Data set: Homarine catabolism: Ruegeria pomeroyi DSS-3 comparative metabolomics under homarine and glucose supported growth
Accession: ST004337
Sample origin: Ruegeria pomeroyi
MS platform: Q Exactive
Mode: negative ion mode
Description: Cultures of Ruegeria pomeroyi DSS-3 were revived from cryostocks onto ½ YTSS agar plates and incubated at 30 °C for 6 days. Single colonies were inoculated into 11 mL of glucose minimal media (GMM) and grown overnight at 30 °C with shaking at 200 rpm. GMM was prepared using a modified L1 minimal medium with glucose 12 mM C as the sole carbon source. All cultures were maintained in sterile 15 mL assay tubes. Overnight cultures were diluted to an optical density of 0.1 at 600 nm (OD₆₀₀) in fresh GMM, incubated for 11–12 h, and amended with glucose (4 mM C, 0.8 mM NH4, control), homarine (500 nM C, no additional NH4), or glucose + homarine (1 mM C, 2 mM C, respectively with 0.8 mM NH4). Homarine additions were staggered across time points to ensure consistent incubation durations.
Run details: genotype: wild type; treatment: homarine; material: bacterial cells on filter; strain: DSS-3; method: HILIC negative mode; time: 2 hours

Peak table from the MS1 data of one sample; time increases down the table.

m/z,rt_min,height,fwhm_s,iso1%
234.9322,12.29,5.7e4,32,-
252.9303,12.29,4.8e4,32,-
96.0555,12.31,5.5e4,83,-
74.9926,12.33,3.2e5,65,-
194.9393,12.34,1.5e5,44,-
120.0370,12.34,1.1e5,9,-
102.0264,12.34,7.7e4,11,-
77.0534,12.36,3.2e5,9,-
61.0164,12.36,7.2e4,6,-
204.9127,12.36,4.2e4,18,-
131.0353,12.38,1.7e5,9,-
118.0400,12.38,1.5e5,14,-
172.0621,12.38,5.8e4,15,-
190.0729,12.38,5.1e4,68,-
216.0886,12.38,4.3e4,5,-
212.9375,12.38,3.9e4,43,-
65.0133,12.39,2.7e5,11,-
148.0507,12.39,2.1e5,4,-
66.0085,12.39,1.7e5,9,-
134.0350,12.39,1.7e5,10,-
82.0398,12.39,1.6e5,13,-
171.0668,12.39,1.3e5,4,-
147.0668,12.39,9.4e4,5,-
93.0082,12.39,8.5e4,9,-
96.0079,12.39,7.6e4,21,-
189.0776,12.39,7.6e4,9,-
175.0618,12.39,7.5e4,7,-
160.0508,12.39,6.0e4,19,-
69.0082,12.39,5.9e4,11,-
173.0461,12.39,5.8e4,18,-
177.0398,12.39,4.9e4,26,-
61.0261,12.39,4.3e4,21,-
161.0825,12.39,4.0e4,11,-
94.0286,12.39,3.9e4,11,-
165.0773,12.42,4.1e4,8,-
134.9721,12.42,3.8e4,5,-
136.9904,12.44,5.9e4,8,-
150.0664,12.46,1.5e5,11,-
167.9964,12.46,1.4e5,10,-
163.0240,12.46,3.5e4,6,-
192.9974,12.48,6.1e4,11,-
283.6296,12.48,3.5e4,30,-
173.0113,12.48,3.4e4,5,-
235.1212,12.49,6.3e4,67,-
166.0613,12.49,4.3e4,9,-
152.0456,12.49,4.0e4,9,-
110.0429,12.49,3.5e4,12,-
101.0232,12.51,3.4e5,11,-
195.0293,12.51,5.0e4,13,-
170.0090,12.51,4.2e4,10,-
116.9585,12.51,3.8e4,13,-
71.0126,12.53,4.9e4,7,-
116.0342,12.53,3.8e4,14,-
146.0714,12.61,8.9e4,12,-
216.0888,12.61,4.1e4,6,-
61.0056,12.61,3.9e4,15,-
204.9129,12.63,3.8e4,7,-
164.0821,12.63,3.7e4,26,-
161.0084,12.66,3.9e4,11,-
61.0084,12.66,3.7e4,8,-
389.1259,12.69,7.6e4,13,-
144.0557,12.69,7.2e4,11,-
415.1110,12.69,6.9e4,14,-
90.0086,12.69,5.9e4,25,-
481.0813,12.69,3.6e4,8,-
375.1313,12.71,2.6e5,13,-
416.1450,12.71,2.6e5,12,-
355.1536,12.71,7.9e4,11,-
397.1132,12.71,6.2e4,12,-
374.1280,12.71,4.2e4,13,-
134.0462,12.71,4.2e4,19,-
351.1426,12.71,3.7e4,5,-
214.0813,12.72,1.2e5,33,-
61.0143,12.72,5.8e4,53,-
399.1546,12.72,5.8e4,13,-
61.0162,12.72,5.3e4,6,-
136.0506,12.74,1.6e5,19,-
131.0354,12.74,1.5e5,12,-
162.0665,12.74,9.0e4,18,-
161.0459,12.74,4.8e4,15,-
200.0937,12.74,4.1e4,9,-
150.0299,12.74,4.1e4,17,-
116.0341,12.74,4.0e4,10,-
459.1142,12.74,3.4e4,15,-
123.0552,12.75,1.4e5,18,-
375.1185,12.75,1.1e5,14,-
122.0349,12.75,9.7e4,13,-
84.0191,12.75,4.9e4,12,-
119.0603,12.75,4.4e4,15,-
103.0389,12.75,3.4e4,20,-
69.0082,12.77,4.9e4,10,-
61.0263,12.77,4.6e4,72,-
473.2828,12.77,4.1e4,19,-
98.0348,12.77,3.4e4,8,-
202.0728,12.79,4.9e4,64,-
198.0780,12.80,5.5e4,15,-
94.0286,12.80,4.4e4,85,-
89.0133,12.80,3.6e4,11,-
107.0239,12.82,9.3e4,22,-
188.9537,12.82,4.0e4,74,-
